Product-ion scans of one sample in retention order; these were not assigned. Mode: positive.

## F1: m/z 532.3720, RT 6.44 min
strong (>30%): 473.2965
medium (5-30%): 104.0769 146.9576 474.3000

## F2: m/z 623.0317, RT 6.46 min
strong (>30%): 540.0031 623.0319
medium (5-30%): 289.9297 323.1880 325.2024 331.9437 351.9510 393.9634 413.9708 415.9662 455.9814 457.9778 475.9911 477.9849 541.0070 558.0154
weak (<5%): 291.9243 341.1972 395.9598

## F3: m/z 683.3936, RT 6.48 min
strong (>30%): 683.3937
medium (5-30%): 339.1832 367.1797 368.1825
weak (<5%): 340.1867

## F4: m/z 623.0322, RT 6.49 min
strong (>30%): 477.9850 540.0046 623.0320
medium (5-30%): 289.9305 331.9439 351.9503 393.9635 413.9701 415.9651 455.9839 457.9799 475.9898 541.0062 558.0174
weak (<5%): 290.9142 373.9568 559.0184

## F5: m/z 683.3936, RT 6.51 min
strong (>30%): 367.1796 683.3931
medium (5-30%): 339.1822 368.1833
weak (<5%): 340.1865 369.1920 639.4025

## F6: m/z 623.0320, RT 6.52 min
strong (>30%): 477.9853 540.0038 623.0319
medium (5-30%): 331.9435 351.9519 393.9637 413.9718 415.9675 455.9830 457.9769 475.9912 541.0052 558.0145
weak (<5%): 289.9293 478.9831

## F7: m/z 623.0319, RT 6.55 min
strong (>30%): 477.9855 540.0035 623.0319
medium (5-30%): 331.9436 351.9500 393.9633 413.9709 415.9656 455.9827 457.9784 475.9885 541.0058 558.0143
weak (<5%): 125.9641 289.9319 395.9594

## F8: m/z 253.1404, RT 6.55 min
strong (>30%): 81.0370 86.0263 93.0378 95.0531 96.0569 105.0399 107.0552 109.0711 111.0857 119.0543 121.0718 133.0745 135.0898 147.0915 149.1040 161.0426 161.1083 175.1245 191.1618 212.2144 217.1773 235.1852 251.1103
medium (5-30%): 83.0519 116.9600 127.0496 179.1244 183.0935

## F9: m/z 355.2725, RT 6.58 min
strong (>30%): 355.2722
weak (<5%): 91.0221 93.0362 105.0365 117.0389 119.0596 129.0440 131.0589 143.0588 145.0773 159.0925 169.0785 172.0287 185.1080 188.9026 189.1057 193.1023 197.1098 227.0367 229.1792 309.1317 319.0726 352.7036 353.1412 353.1690 353.2033

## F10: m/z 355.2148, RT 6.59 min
strong (>30%): 355.2147
weak (<5%): 93.0375 117.0417 131.0591 145.0753 169.0784 171.0942 230.1225

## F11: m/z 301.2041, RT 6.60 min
strong (>30%): 107.0557 119.0567 131.0577 133.0737 143.0597 145.0755 147.0924 149.0719 157.0767 159.0930 171.0948 175.0902 185.1133 229.1416 301.2036
medium (5-30%): 81.0355 105.0390 121.0737 129.0428 135.0534 147.0564 155.0622 161.0734 163.0883 169.0771 183.0955 199.1279 201.1073

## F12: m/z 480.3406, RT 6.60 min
strong (>30%): 308.3193 309.3232
medium (5-30%): 98.0642 154.9873 326.3306 327.3333 480.3394
weak (<5%): 406.2998

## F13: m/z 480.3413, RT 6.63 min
strong (>30%): 308.3195 309.3230
medium (5-30%): 104.0773 134.9460 154.9861 172.9947 183.9787 184.9815 185.9727 257.9395 259.9313 326.3303 327.3357 355.2184 417.1898 435.2096 480.3446
weak (<5%): 98.0653 98.9527 132.9481 258.9347 423.2254 477.3151

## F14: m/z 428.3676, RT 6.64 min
strong (>30%): 84.9951 428.3666
medium (5-30%): 144.0769 369.2917
weak (<5%): 85.9980 267.2537 311.2808 370.2931

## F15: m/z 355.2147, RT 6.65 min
strong (>30%): 310.3351 355.2130
medium (5-30%): 93.0376 117.0397 119.0536 129.0394 131.0575 147.0898 159.0909 311.3382
weak (<5%): 91.0206 105.0404 201.1439 203.1647 269.0981 353.1574

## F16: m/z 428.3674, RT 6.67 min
strong (>30%): 84.9949 428.3675
medium (5-30%): 144.0761 267.2545 369.2906
weak (<5%): 85.9988 370.2953

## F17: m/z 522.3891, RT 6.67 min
strong (>30%): 104.0766 184.0521 522.3892
medium (5-30%): 86.0631 124.9720 166.0404 181.0042 185.0558 240.0835
weak (<5%): 105.0806 241.0848

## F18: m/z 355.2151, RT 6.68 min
strong (>30%): 310.3360
medium (5-30%): 311.3386 355.2148

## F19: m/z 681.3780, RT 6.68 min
strong (>30%): 681.3777
medium (5-30%): 337.1684 369.1588
weak (<5%): 104.0773 338.1716 339.1826 367.1793 368.1856 370.1645 380.2270 485.3018 583.3445 637.3898 653.3874 678.4838

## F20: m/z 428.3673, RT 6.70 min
strong (>30%): 84.9950 428.3675
medium (5-30%): 85.9984 144.0764 369.2910
weak (<5%): 267.2528 370.2929

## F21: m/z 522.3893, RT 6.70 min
strong (>30%): 104.0766 124.9721 184.0521 522.3897
medium (5-30%): 86.0633 166.0401 181.0054 185.0547 240.0828
weak (<5%): 105.0791

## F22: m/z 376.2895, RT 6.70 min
strong (>30%): 294.3031 330.2818
medium (5-30%): 295.3055 331.2852 332.2792

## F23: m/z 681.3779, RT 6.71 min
strong (>30%): 681.3796
medium (5-30%): 337.1683 338.1766 339.1888 367.1791 367.2132 369.2002 678.4924
weak (<5%): 119.0564 151.0552 152.0544 157.0827 184.0520 309.2041 315.1092 323.1817 340.1829 345.1548 354.1569 355.1744 357.2025 368.1888 369.1545 381.2193 588.1702 637.3817 679.4614 679.5169

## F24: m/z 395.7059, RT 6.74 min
strong (>30%): 95.0549 336.6758 341.1609 345.1795 345.6779 375.1917
medium (5-30%): 81.0340 93.0381 119.0548 123.0894 145.0737 151.0874 157.0742 245.0738 251.0987 259.1029 285.1317 299.1921 301.1997 325.1128 327.1739 329.1716 336.1809 339.1866 343.1911 375.6929 377.6942 391.1731

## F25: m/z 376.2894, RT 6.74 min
strong (>30%): 294.3033 330.2819
medium (5-30%): 295.3062 331.2844 332.2788

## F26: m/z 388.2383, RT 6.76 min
strong (>30%): 341.1697 388.2377
medium (5-30%): 105.0370 119.0571 148.0860 149.0721 167.0808 176.0851 194.1018 276.1051 329.1680 339.1528 342.1721 345.1601 359.1819 360.1808
weak (<5%): 84.9246 121.0728 166.0946 194.9146 212.1089 223.0481 251.0776 328.2213 373.1674

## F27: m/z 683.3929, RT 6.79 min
strong (>30%): 339.1834 367.1794 683.3937
medium (5-30%): 366.3250 368.1823 681.3762
weak (<5%): 340.1851 341.1970 381.1958

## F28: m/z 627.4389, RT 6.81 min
strong (>30%): 325.2026
medium (5-30%): 323.1882 326.2067 327.2149 624.0339

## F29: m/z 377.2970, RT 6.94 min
strong (>30%): 179.1216
medium (5-30%): 123.0527 180.1259 377.2968
weak (<5%): 109.0348 193.1400

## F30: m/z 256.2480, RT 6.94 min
strong (>30%): 256.2484
medium (5-30%): 88.0447 102.0613 107.0553 116.0801 179.1219 254.2332
weak (<5%): 74.0263 85.0687 97.0335 135.0532 155.0613 220.1189

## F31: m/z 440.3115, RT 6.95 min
strong (>30%): 440.3112
medium (5-30%): 152.0438 360.3159 376.3095 377.3143
weak (<5%): 109.0727 124.0119 125.0170 130.0029 135.0903 153.0486 163.0744 166.0594 176.0815 194.0958 222.1270 236.1448 306.2276 346.2968 361.3172 362.2913 421.2610 422.2797 425.2902 426.2940

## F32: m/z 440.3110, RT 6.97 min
strong (>30%): 440.3108
medium (5-30%): 152.0430 360.3138 376.3109
weak (<5%): 123.0894 124.0070 125.0179 130.0020 147.0900 153.0463 166.0612 168.9167 185.1107 194.0930 236.1440 237.1452 264.1766 264.2526 288.2153 306.2282 361.3221 362.2935 363.2961 377.3169 378.3124 421.2643 425.2885

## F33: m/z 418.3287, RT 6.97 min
strong (>30%): 336.3156 354.3277
medium (5-30%): 108.0174 109.0357 337.3213 355.3317

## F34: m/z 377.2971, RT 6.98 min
strong (>30%): 123.0524 179.1218 321.2307 377.2962
medium (5-30%): 109.0344 124.0565 137.0697 322.2323 359.2848
weak (<5%): 107.0553 109.0716 121.0736 133.0733 135.0901 147.0891 149.0710 149.1076 159.0918 161.1106 165.1037 173.1069 180.1227 261.2065 303.2230 317.2751 331.2927

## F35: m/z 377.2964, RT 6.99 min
strong (>30%): 123.0523 179.1207 321.2306 377.2968
medium (5-30%): 95.0527 109.0346 121.0733 124.0564 135.0540 137.0696 161.1106 303.2193 322.2354 335.2501 359.2843
weak (<5%): 109.0711 119.0565 133.0760 147.0903 165.1042

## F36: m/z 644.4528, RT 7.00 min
strong (>30%): 104.0764 644.4516
medium (5-30%): 86.0654 132.0748 262.2397 264.2542 280.2524 325.2022 339.1841 341.1996 500.4816 502.4943 503.4945 518.4894 520.5062 521.5079 522.5227
weak (<5%): 171.0949 256.2476 265.2573 304.8977 327.2249 340.1932 501.4772 504.4940 519.4941 641.4279 642.4206

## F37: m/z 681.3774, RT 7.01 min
strong (>30%): 337.1677 681.3761
medium (5-30%): 338.1717 367.1754 368.1837
weak (<5%): 85.0704 104.0783 161.0767 265.2432 271.1936 341.1990 358.1933 369.1925 421.3026

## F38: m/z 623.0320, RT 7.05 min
strong (>30%): 477.9855 540.0045 558.0157 623.0314
medium (5-30%): 289.9322 331.9432 351.9487 393.9647 413.9705 415.9663 455.9823 457.9793 475.9902 541.0072
weak (<5%): 290.9144 329.9484 353.9465

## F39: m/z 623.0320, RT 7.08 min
strong (>30%): 477.9858 540.0036 623.0316
medium (5-30%): 289.9289 331.9444 351.9510 393.9626 413.9714 415.9662 455.9814 457.9782 475.9912 541.0090 558.0148
weak (<5%): 269.9238 291.9251

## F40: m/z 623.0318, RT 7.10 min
strong (>30%): 477.9853 540.0035 558.0161 623.0319
medium (5-30%): 289.9298 331.9433 333.9363 351.9502 393.9637 413.9698 415.9655 455.9848 457.9798 475.9904 541.0075
weak (<5%): 269.9220 329.9479 395.9578 478.9865

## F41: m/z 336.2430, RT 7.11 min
strong (>30%): 224.1103 336.2430
medium (5-30%): 195.0685 225.1138

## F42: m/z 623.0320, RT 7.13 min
strong (>30%): 477.9864 540.0037 623.0326
medium (5-30%): 289.9287 331.9437 351.9520 393.9632 413.9707 415.9666 455.9817 457.9810 475.9900 541.0078 558.0159
weak (<5%): 287.9353 290.9143 291.9260 373.9572 395.9583 478.9809

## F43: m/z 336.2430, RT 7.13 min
strong (>30%): 224.1102 336.2433
medium (5-30%): 195.0690 225.1143

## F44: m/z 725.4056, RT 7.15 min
strong (>30%): 725.4048
medium (5-30%): 339.1818 367.1780 381.1952 382.1970 411.2061 412.2103 665.3821 666.3875 723.3907
weak (<5%): 94.0416 109.0689 133.0746 211.1267 337.1626 347.1713 353.2030 365.1636 368.1859 391.2007 413.2210 424.2549 513.3365 667.3896 668.4086 681.3716 682.3841 683.4354

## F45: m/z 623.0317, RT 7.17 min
strong (>30%): 540.0045 623.0323
medium (5-30%): 331.9429 393.9621 413.9711 415.9666 455.9823 475.9890 477.9856 541.0047 558.0159
weak (<5%): 289.9317 351.9505 457.9792

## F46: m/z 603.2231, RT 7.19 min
strong (>30%): 498.2012 499.2082 527.2047 528.2065 603.2238
medium (5-30%): 482.2043 483.2112 488.2163 497.1946 500.2131 501.2192 516.2112 520.2131 525.1878 526.1988 529.1926 543.1988 544.2077
weak (<5%): 471.2123 472.2196 484.2001 530.1887 545.2145 548.2010

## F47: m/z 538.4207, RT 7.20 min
strong (>30%): 104.0766 184.0522 538.4205
medium (5-30%): 86.0638 124.9719
weak (<5%): 105.0789 185.0545

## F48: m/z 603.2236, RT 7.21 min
strong (>30%): 498.2011 499.2071 500.2129 527.2055 528.2083 603.2234
medium (5-30%): 482.2064 483.2150 484.1834 488.2159 497.1982 501.2185 520.2081 525.1898 526.1949 529.2090 530.1892 543.2018 544.2059 545.2178
weak (<5%): 471.2100 472.2205 485.1914 502.2222 516.2133 531.2006 546.2169 548.2067

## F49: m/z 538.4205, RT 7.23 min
strong (>30%): 104.0763 184.0520 538.4201
medium (5-30%): 86.0640 105.0794 124.9719

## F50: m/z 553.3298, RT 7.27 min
strong (>30%): 121.0374 121.0736 133.0741 157.0775 169.0780 171.0929 173.1104 181.0787 183.0967 196.1028 197.1112 209.1107 211.1293 223.1306 235.1316 263.1282 319.1940 553.3303
medium (5-30%): 119.0574 131.0579 143.0598 145.0775 173.0742 195.0975 197.0758 221.1153 225.1474 259.1334

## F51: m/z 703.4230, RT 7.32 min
strong (>30%): 151.0886 179.0852 389.2044 607.3787 625.3916 626.3893 701.4125 703.4231
medium (5-30%): 161.0731 163.0887 180.0905 203.1247 218.1501 253.1786 265.1767 287.1653 293.1792 311.1900 339.1843 343.1954 345.1946 371.1913 429.2741 447.2854 608.3805 643.4031 644.4008 700.3998

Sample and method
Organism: Lobophytum sp.
Acquired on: maXis
Material: soft coral extract
Data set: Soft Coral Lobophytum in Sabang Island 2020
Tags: Soft Coral, Diterpene, Cembranoids
